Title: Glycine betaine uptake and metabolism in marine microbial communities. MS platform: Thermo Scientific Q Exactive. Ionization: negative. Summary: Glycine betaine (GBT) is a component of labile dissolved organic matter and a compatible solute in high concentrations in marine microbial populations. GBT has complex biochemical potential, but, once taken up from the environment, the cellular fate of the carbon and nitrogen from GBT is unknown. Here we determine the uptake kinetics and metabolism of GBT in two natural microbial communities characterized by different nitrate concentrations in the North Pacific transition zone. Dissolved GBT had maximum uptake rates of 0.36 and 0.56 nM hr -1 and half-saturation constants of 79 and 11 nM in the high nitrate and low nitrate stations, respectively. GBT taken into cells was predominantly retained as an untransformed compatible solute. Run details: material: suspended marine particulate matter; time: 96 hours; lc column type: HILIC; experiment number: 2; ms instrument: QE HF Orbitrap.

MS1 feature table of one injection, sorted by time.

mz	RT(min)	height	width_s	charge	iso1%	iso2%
225.0890	20.36	1.9e5	7	-	-	-
205.0724	20.36	1.7e5	13	-	-	-
249.9701	20.36	1.5e5	19	-	-	-
113.0345	20.38	2.4e5	13	-	-	-
94.0034	20.38	1.5e5	10	-	-	-
115.0138	20.38	1.0e5	6	-	-	-
206.9519	20.41	2.3e5	17	-	-	-
119.0603	20.41	1.1e5	11	-	-	-
135.0301	20.41	1.0e5	13	-	-	-
60.8695	20.42	5.9e5	12	-	-	-
98.0347	20.42	1.2e5	18	-	-	-
138.0662	20.44	4.1e5	15	-	-	-
94.0285	20.44	2.4e5	16	-	-	-
67.0289	20.44	2.2e5	16	-	-	-
134.0713	20.44	2.2e5	8	-	-	-
84.0190	20.44	2.2e5	17	-	-	-
178.0614	20.44	2.0e5	21	-	-	-
161.0823	20.44	1.7e5	7	-	-	-
160.0619	20.44	1.5e5	14	-	-	-
256.9463	20.44	1.4e5	13	-	-	-
176.0457	20.44	1.3e5	9	-	-	-
112.0392	20.44	1.2e5	9	-	-	-
110.0235	20.44	1.1e5	15	-	-	-
61.0030	20.47	5.2e5	6	-	-	-
203.9283	20.47	1.8e5	39	-	-	-
60.8695	20.49	6.0e5	6	-	-	-
165.0772	20.49	1.4e5	10	-	-	-
60.9566	20.52	3.0e5	45	-	-	-
227.8787	20.52	1.7e5	6	-	-	-
63.9994	20.52	1.6e5	15	-	-	-
147.0665	20.53	4.8e5	6	-	-	-
228.0887	20.53	2.0e5	18	-	-	-
190.9742	20.53	1.2e5	14	-	-	-
100.0028	20.53	1.2e5	10	-	-	-
199.0619	20.53	1.0e5	9	-	-	-
245.9135	20.53	9.5e4	6	-	-	-
171.1382	20.55	1.6e5	23	-	-	-
214.0802	20.55	1.4e5	28	-	-	-
346.8773	20.55	1.2e5	15	-	-	-
112.9980	20.57	1.4e5	18	-	-	-
80.0105	20.57	1.3e5	13	-	-	-
61.0267	20.58	2.8e5	14	-	-	-
61.0052	20.58	1.6e5	8	-	-	-
157.0115	20.58	9.5e4	8	-	-	-
116.9332	20.58	9.0e4	12	-	-	-
61.9982	20.60	1.7e5	9	-	-	-
191.0567	20.60	1.7e5	48	-	-	-
304.9202	20.63	9.9e4	10	-	-	-
65.9972	20.68	7.8e5	4	-	-	-
108.0191	20.68	7.0e5	4	-	-	-
110.0347	20.68	7.0e5	7	-	-	-
175.0618	20.68	6.4e5	15	-	-	-
86.0235	20.68	6.2e5	99	-	-	-
133.0509	20.68	6.2e5	15	-	-	-
186.0778	20.68	5.9e5	15	-	-	-
121.0395	20.68	5.9e5	16	-	-	-
162.0664	20.68	5.3e5	15	-	-	-
149.0458	20.68	5.1e5	14	-	-	-
147.0666	20.68	5.0e5	16	-	-	-
99.0187	20.68	4.7e5	8	-	-	-
93.0082	20.68	4.5e5	12	-	-	-
187.0618	20.68	4.4e5	14	-	-	-
161.0459	20.68	4.3e5	6	-	-	-
166.0613	20.68	4.2e5	8	-	-	-
164.0455	20.68	4.1e5	5	-	-	-
177.0773	20.68	3.8e5	38	-	-	-
173.0459	20.68	3.8e5	12	-	-	-
67.0289	20.68	3.6e5	10	-	-	-
202.0729	20.68	3.6e5	14	-	-	-
140.0455	20.68	3.6e5	11	-	-	-
144.0557	20.68	3.4e5	13	-	-	-
116.0242	20.68	3.2e5	14	-	-	-
69.0081	20.68	3.0e5	13	-	-	-
193.0724	20.68	2.7e5	5	-	-	-
84.0191	20.68	2.7e5	8	-	-	-
188.0569	20.68	2.7e5	14	-	-	-
108.0555	20.68	2.5e5	9	-	-	-
133.0396	20.68	2.5e5	28	-	-	-
184.0620	20.68	2.4e5	8	-	-	-
135.0301	20.68	2.4e5	8	-	-	-
120.0191	20.68	2.4e5	10	-	-	-
117.0188	20.68	2.3e5	6	-	-	-
173.0824	20.68	2.2e5	18	-	-	-
133.0589	20.68	2.2e5	22	-	-	-
210.0780	20.68	2.1e5	17	-	-	-
134.0713	20.68	2.0e5	17	-	-	-
115.0137	20.68	1.8e5	13	-	-	-
110.0235	20.68	1.7e5	12	-	-	-
151.0503	20.68	1.6e5	17	-	-	-
177.0410	20.68	1.5e5	7	-	-	-
200.0571	20.68	1.5e5	16	-	-	-
185.0824	20.68	1.5e5	34	-	-	-
119.0603	20.68	1.4e5	14	-	-	-
138.0186	20.68	1.3e5	28	-	-	-
118.0399	20.69	8.3e5	15	-	-	-
179.0566	20.69	1.6e5	17	-	-	-
216.0886	20.71	2.5e5	13	-	-	-
141.0004	20.71	1.1e5	11	-	-	-
228.9322	20.71	1.1e5	7	-	-	-
166.0533	20.71	7.9e4	8	-	-	-
189.0774	20.72	4.5e5	19	-	-	-
190.0727	20.72	2.6e5	34	-	-	-
123.0188	20.72	1.9e5	9	-	-	-
165.0773	20.72	1.8e5	12	-	-	-
174.0665	20.72	1.6e5	17	-	-	-
183.0667	20.72	1.6e5	13	-	-	-
100.0028	20.72	1.2e5	12	-	-	-
180.0769	20.72	1.1e5	11	-	-	-
88.0028	20.72	9.8e4	12	-	-	-
214.0797	20.74	1.2e5	12	-	-	-
162.9591	20.74	1.1e5	9	-	-	-
159.0667	20.77	6.8e5	15	-	-	-
138.0298	20.77	1.8e5	9	-	-	-
203.0932	20.77	1.7e5	12	-	-	-
244.9033	20.77	1.5e5	40	-	-	-
165.0185	20.77	1.4e5	24	-	-	-
117.0446	20.77	9.0e4	8	-	-	-
157.0510	20.79	6.9e5	18	-	-	-
89.0132	20.79	2.0e5	37	-	-	-
60.8695	20.82	6.6e5	6	-	-	-
90.0085	20.82	5.9e5	5	-	-	-
172.0620	20.82	3.3e5	8	-	-	-
146.0349	20.82	3.0e5	14	-	-	-
196.0621	20.82	1.6e5	11	-	-	-
146.0542	20.82	1.5e5	12	-	-	-
61.0089	20.82	1.3e5	8	-	-	-
217.0725	20.82	1.3e5	5	-	-	-
200.0935	20.82	1.1e5	8	-	-	-
134.9808	20.83	1.3e5	9	-	-	-
147.0189	20.83	8.3e4	4	-	-	-
61.0057	20.85	1.8e5	7	-	-	-
61.0274	20.85	1.7e5	4	-	-	-
60.9733	20.85	1.3e5	13	-	-	-
98.0347	20.85	1.1e5	10	-	-	-
66.0085	20.86	7.1e5	4	-	-	-
214.9331	20.86	1.1e5	16	-	-	-
60.8695	20.91	4.6e5	7	-	-	-
60.9784	20.91	2.3e5	26	-	-	-
339.9041	20.94	1.3e5	28	-	-	-
129.0910	20.94	1.3e5	29	-	-	-
88.0027	20.94	1.2e5	11	-	-	-
123.9009	20.94	1.1e5	6	-	-	-
157.0113	20.96	1.2e5	10	-	-	-
89.0231	20.96	1.2e5	21	-	-	-
346.8765	20.96	1.0e5	14	-	-	-
149.0458	20.97	4.3e5	4	-	-	-
202.0729	20.97	3.8e5	16	-	-	-
216.0886	20.97	2.5e5	16	-	-	-
174.0665	20.97	2.0e5	10	-	-	-
69.0081	20.97	1.9e5	9	-	-	-
135.9441	20.97	1.7e5	28	-	-	-
135.0301	20.97	1.7e5	11	-	-	-
141.0003	20.97	1.4e5	9	-	-	-
164.0820	20.97	1.2e5	28	-	-	-
236.9147	20.99	1.1e5	8	-	-	-
112.9845	20.99	1.0e5	7	-	-	-
183.0669	21.01	1.3e5	15	-	-	-
184.0621	21.02	2.2e5	7	-	-	-
245.9136	21.02	1.5e5	11	-	-	-
243.0999	21.02	1.2e5	11	-	-	-
200.0935	21.02	1.2e5	18	-	-	-
203.0569	21.02	1.1e5	25	-	-	-
76.9901	21.04	3.0e5	48	-	-	-
256.9108	21.05	2.6e5	15	-	-	-
265.9103	21.07	2.1e5	9	-	-	-
135.0553	21.07	1.8e5	14	-	-	-
272.9242	21.07	1.7e5	42	-	-	-
244.9033	21.07	1.6e5	9	-	-	-
319.8746	21.07	8.1e4	7	-	-	-
130.0399	21.08	7.0e5	6	-	-	-
61.0032	21.08	2.8e5	11	-	-	-
191.0568	21.08	2.4e5	5	-	-	-
139.0502	21.08	2.4e5	4	-	-	-
138.0298	21.08	2.3e5	25	-	-	-
144.0557	21.08	2.3e5	12	-	-	-
108.0385	21.08	2.3e5	9	-	-	-
110.0235	21.08	1.4e5	9	-	-	-
225.0892	21.08	1.4e5	10	-	-	-
204.0886	21.08	1.3e5	10	-	-	-
159.0303	21.08	1.2e5	9	-	-	-
135.0666	21.08	9.7e4	13	-	-	-
107.0239	21.10	6.7e5	6	-	-	-
157.0510	21.10	5.3e5	17	-	-	-
189.0776	21.10	3.7e5	9	-	-	-
146.0714	21.10	2.1e5	13	-	-	-
346.8762	21.10	9.3e4	8	-	-	-
72.9919	21.12	1.9e5	34	-	-	-
211.0733	21.12	9.1e4	6	-	-	-
245.9136	21.12	8.9e4	7	-	-	-
60.9815	21.13	2.6e5	9	-	-	-
148.9609	21.15	4.4e5	139	-	-	-
205.1591	21.15	1.7e5	25	-	-	-
190.9743	21.15	1.3e5	22	-	-	-
162.9591	21.15	1.3e5	26	-	-	-
248.9220	21.15	1.1e5	9	-	-	-
249.9700	21.15	1.1e5	16	-	-	-
94.9918	21.16	2.7e5	72	-	-	-
253.9025	21.19	1.7e5	37	-	-	-
210.0780	21.19	1.5e5	25	-	-	-
188.0570	21.19	1.2e5	10	-	-	-
